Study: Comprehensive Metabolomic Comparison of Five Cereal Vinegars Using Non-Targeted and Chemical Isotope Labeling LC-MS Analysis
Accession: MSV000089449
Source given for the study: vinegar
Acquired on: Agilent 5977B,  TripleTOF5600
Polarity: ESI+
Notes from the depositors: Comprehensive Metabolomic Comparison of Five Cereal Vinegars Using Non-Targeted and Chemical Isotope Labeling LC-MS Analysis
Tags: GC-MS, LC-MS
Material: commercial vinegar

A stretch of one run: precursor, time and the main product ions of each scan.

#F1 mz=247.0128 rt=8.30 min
125.074 53
125.869 159
134.972 165
140.947 224
199.053 999

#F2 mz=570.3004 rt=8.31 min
164.107 246
194.113 225
196.129 113
212.133 44
221.128 30
230.144 214
277.201 269
279.213 34
305.186 335
307.207 71
335.188 111
486.254 999
516.246 138
570.299 145

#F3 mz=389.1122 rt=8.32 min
73.050 195
86.100 194
131.067 87
154.065 47
207.017 164
207.033 218
207.039 218
214.054 833
216.118 167
219.136 84
223.063 57
242.046 118
242.070 118
250.962 120
266.996 682
268.001 621
268.013 93
356.067 999
356.087 215

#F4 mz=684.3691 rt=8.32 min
207.033 20
221.088 88
251.107 53
266.999 15
268.127 35
295.100 33
326.151 34
341.015 26
341.032 44
355.054 18
355.063 80
400.975 38
429.083 191
472.218 72
585.292 46
684.363 999

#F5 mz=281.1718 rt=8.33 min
57.071 40
70.067 176
98.977 52
120.081 977
121.084 721
122.089 116
149.021 544
150.025 959
151.028 999
248.984 372
265.014 171

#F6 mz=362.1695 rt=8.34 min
70.067 88
231.084 40
249.083 999
319.144 47

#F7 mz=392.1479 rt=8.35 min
70.035 47
71.088 63
84.041 137
120.083 369
136.075 33
140.914 22
149.023 999
150.029 537
153.063 23
166.086 217
167.034 24
168.034 97
181.064 75
247.096 59
283.049 94

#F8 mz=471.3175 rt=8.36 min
70.068 48
84.050 53
86.095 134
116.070 31
227.176 174
471.312 999

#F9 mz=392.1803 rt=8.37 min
70.069 60
72.082 144
120.080 137
121.030 59
149.023 999
150.026 449
162.054 68
166.086 115
167.038 69
181.061 96
183.094 97

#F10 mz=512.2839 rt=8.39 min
186.125 16
314.209 143
332.219 63
332.236 31
350.236 86
512.286 999

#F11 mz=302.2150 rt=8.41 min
70.070 132
71.051 100
75.068 137
118.042 86
142.121 494
143.125 448
144.106 142
145.102 143
153.072 49
161.059 999
179.069 792
180.905 106
203.064 169
212.088 230
221.075 176
284.045 66
284.100 100
284.111 532

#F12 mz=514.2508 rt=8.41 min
72.079 181
188.076 195
201.122 807
229.111 215
269.181 117
351.165 999
352.253 267
514.251 968

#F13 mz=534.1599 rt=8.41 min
132.042 31
144.041 162
162.052 704
162.063 103
164.034 52
188.031 999
188.096 111
206.046 175
332.082 296
350.077 253

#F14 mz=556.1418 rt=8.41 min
390.088 88
393.109 89
538.273 242
556.148 999

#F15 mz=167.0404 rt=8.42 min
55.962 116
56.963 188
71.953 396
77.041 27
84.960 999
115.002 267
133.011 144

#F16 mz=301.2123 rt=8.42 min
69.071 118
70.070 51
74.062 279
84.044 28
84.051 56
86.065 38
124.114 45
140.050 180
142.122 999
144.100 317
167.060 678
169.081 26
193.073 254
206.086 262
207.090 88
211.084 486
222.068 60
235.089 93
239.080 125
247.084 96
255.137 32
265.102 66
269.009 67
283.097 34
283.105 154
283.122 341

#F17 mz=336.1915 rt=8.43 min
72.082 26
77.041 27
93.070 146
103.057 123
120.080 857
191.119 999
219.109 67
265.163 295

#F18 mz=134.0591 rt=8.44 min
50.018 54
51.026 329
55.935 115
79.056 478
92.900 999
97.935 76
106.061 712

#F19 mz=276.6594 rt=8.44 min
72.082 443
97.076 116
114.101 210
131.132 270
144.057 142
153.076 130
157.110 263
165.055 202
171.045 274
176.058 261
177.069 140
178.077 906
179.085 245
181.049 212
189.075 396
190.076 434
191.079 290
200.054 334
201.066 186
207.081 453
208.086 227
218.070 406
235.072 601
237.085 182
247.073 968
248.092 248
263.070 999
265.085 657

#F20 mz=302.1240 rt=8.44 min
74.064 93
84.044 148
91.053 34
142.120 321
143.124 172
144.101 172
145.104 43
146.041 260
149.060 44
161.059 999
161.073 410
179.067 240
194.087 150
199.073 101
203.078 409
284.113 302

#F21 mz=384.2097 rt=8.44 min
70.067 454
215.132 286
224.109 260
233.133 66
283.158 438
322.181 233
340.181 999

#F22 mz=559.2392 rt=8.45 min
241.086 999

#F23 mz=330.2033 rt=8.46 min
60.046 119
70.064 257
70.069 107
86.096 48
98.981 255
157.089 64
243.160 160
243.176 999

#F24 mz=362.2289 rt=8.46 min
56.050 150
74.062 158
86.097 62
120.079 146
130.083 76
142.117 40
148.094 486
187.147 999
215.066 98
215.127 318
243.168 156
344.210 432

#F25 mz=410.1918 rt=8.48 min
91.055 137
119.052 104
120.080 52
136.078 763
146.061 620
160.074 121
188.072 344
191.074 132
251.101 999
279.091 279

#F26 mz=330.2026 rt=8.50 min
60.043 55
70.068 953
98.985 212
157.104 178
185.097 775
243.176 999

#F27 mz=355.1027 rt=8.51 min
73.052 209
105.036 251
178.958 55
178.971 55
221.089 243
229.034 185
250.964 485
250.979 259
267.000 633
355.106 999

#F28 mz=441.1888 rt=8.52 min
86.095 58
96.044 49
120.081 27
128.048 24
164.108 167
194.115 40
196.136 51
212.131 40
230.137 155
234.106 37
244.099 195
279.169 117
289.149 21
292.127 29
310.117 32
311.171 38
356.028 26
357.176 999
359.194 41
369.187 29
387.182 152
387.208 48
405.174 31
405.201 272
423.206 216

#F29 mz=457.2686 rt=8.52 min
70.067 307
86.097 93
98.060 133
98.974 283
115.089 72
136.987 157
150.965 165
160.989 340
183.148 272
183.159 136
211.144 365
219.032 50
305.032 614
326.147 242
344.172 373
411.052 68
457.267 999

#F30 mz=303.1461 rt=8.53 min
55.055 38
72.089 44
83.063 189
86.099 144
110.071 999
130.081 118

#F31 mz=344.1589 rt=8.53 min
70.063 154
70.070 51
80.974 166
101.035 247
124.036 137
250.983 97
256.021 98
281.149 720
326.122 332
327.064 333
327.077 999
327.096 333
344.155 569

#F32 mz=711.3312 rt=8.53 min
70.070 28
207.063 191
215.137 389
215.149 195
398.121 795
452.191 282
480.185 291
497.184 148
497.198 999

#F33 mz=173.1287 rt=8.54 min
55.936 104
62.983 94
67.938 164
71.060 50
72.942 34
90.903 999
90.974 38
131.924 46
131.933 182
158.062 100

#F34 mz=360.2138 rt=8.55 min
61.011 43
70.067 686
72.083 23
86.094 51
116.074 59
120.077 135
120.084 105
145.040 132
190.064 113
201.117 78
213.124 999
217.130 323
229.108 125
245.126 129
247.125 86
263.162 89
314.135 340

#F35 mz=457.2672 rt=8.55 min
70.069 276
70.073 115
98.975 109
116.078 30
120.081 60
160.989 314
183.026 149
183.141 112
183.154 353
211.144 160
213.124 201
229.135 166
247.138 173
255.152 132
305.026 192
310.139 48
457.271 999

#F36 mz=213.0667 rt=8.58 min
84.961 51
113.036 125
114.031 39
139.038 58
139.050 29
140.048 870
141.045 59
166.051 175
167.059 999
196.102 104

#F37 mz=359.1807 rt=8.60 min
86.098 85
97.026 90
98.065 45
141.139 82
154.058 171
158.101 173
164.071 352
169.135 656
181.136 370
197.130 515
211.140 333
215.141 773
239.132 390
277.156 76
281.154 154
311.160 809
359.180 999

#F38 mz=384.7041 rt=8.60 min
70.069 217
86.096 96
91.055 297
119.047 189
136.078 765
158.092 44
175.115 595
272.173 999

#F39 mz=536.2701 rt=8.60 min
147.063 128
155.082 214
182.086 36
221.087 206
248.985 104
265.020 193
268.171 130
281.034 177
281.052 999
326.966 334
326.982 119
341.008 292
415.019 107
415.035 309
503.099 104
536.272 351

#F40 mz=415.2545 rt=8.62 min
60.049 69
70.067 606
72.082 252
86.097 192
98.973 88
157.092 999
169.130 347
185.090 222
185.095 282
197.135 166
231.180 90
284.153 150
284.166 125
328.234 322

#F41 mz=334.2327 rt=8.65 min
55.056 73
72.083 510
118.083 140
120.071 50
144.104 999
172.096 198
175.111 20
191.121 104
289.163 77
289.186 51

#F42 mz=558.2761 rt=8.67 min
70.070 99
169.102 38
231.098 999
396.136 117
558.279 511

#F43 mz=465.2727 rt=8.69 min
98.097 27
158.093 259
158.100 69
168.083 142
170.093 999
187.122 469
187.135 75
465.275 59

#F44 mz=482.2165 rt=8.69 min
70.068 140
120.084 244
136.074 65
164.071 107
194.118 930
213.127 163
248.097 438
279.081 279
398.168 999
410.162 338
464.217 360

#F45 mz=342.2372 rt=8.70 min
70.070 212
86.098 999
103.053 34
116.067 437
136.059 237
199.165 143
199.186 596
227.170 204

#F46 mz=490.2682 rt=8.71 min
84.050 243
86.094 55
91.059 169
150.063 361
167.088 153
185.165 120
213.081 86
260.107 999
261.087 477
278.108 295
341.208 218

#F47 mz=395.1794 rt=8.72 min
84.044 128
103.056 71
120.080 559
139.085 82
140.072 275
149.031 57
150.050 85
166.085 999
167.077 135
185.098 158
267.137 228
395.180 576

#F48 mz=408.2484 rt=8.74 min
69.072 68
86.097 951
119.045 28
123.042 24
136.077 110
144.100 36
147.043 26
165.059 44
182.060 32
182.082 124
199.179 999
227.174 382
295.155 55
295.167 158

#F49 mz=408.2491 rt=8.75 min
69.072 83
86.097 879
136.076 84
165.054 59
182.081 101
199.180 999
227.173 319
295.165 191
408.248 23

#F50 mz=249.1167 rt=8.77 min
55.056 119
56.968 202
72.935 183
82.984 147
84.966 198
86.971 100
93.064 52
98.978 320
112.989 513
115.038 230
127.000 60
130.042 92
131.003 737
139.060 127
151.004 66
158.056 405
167.056 139
167.064 999
172.032 211
205.047 615
223.053 320

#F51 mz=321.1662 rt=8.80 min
56.051 232
62.013 54
86.098 576
87.100 322
104.053 809
104.060 141
130.999 829
132.111 79
136.926 323
144.121 331
190.073 190
190.122 999
228.972 104
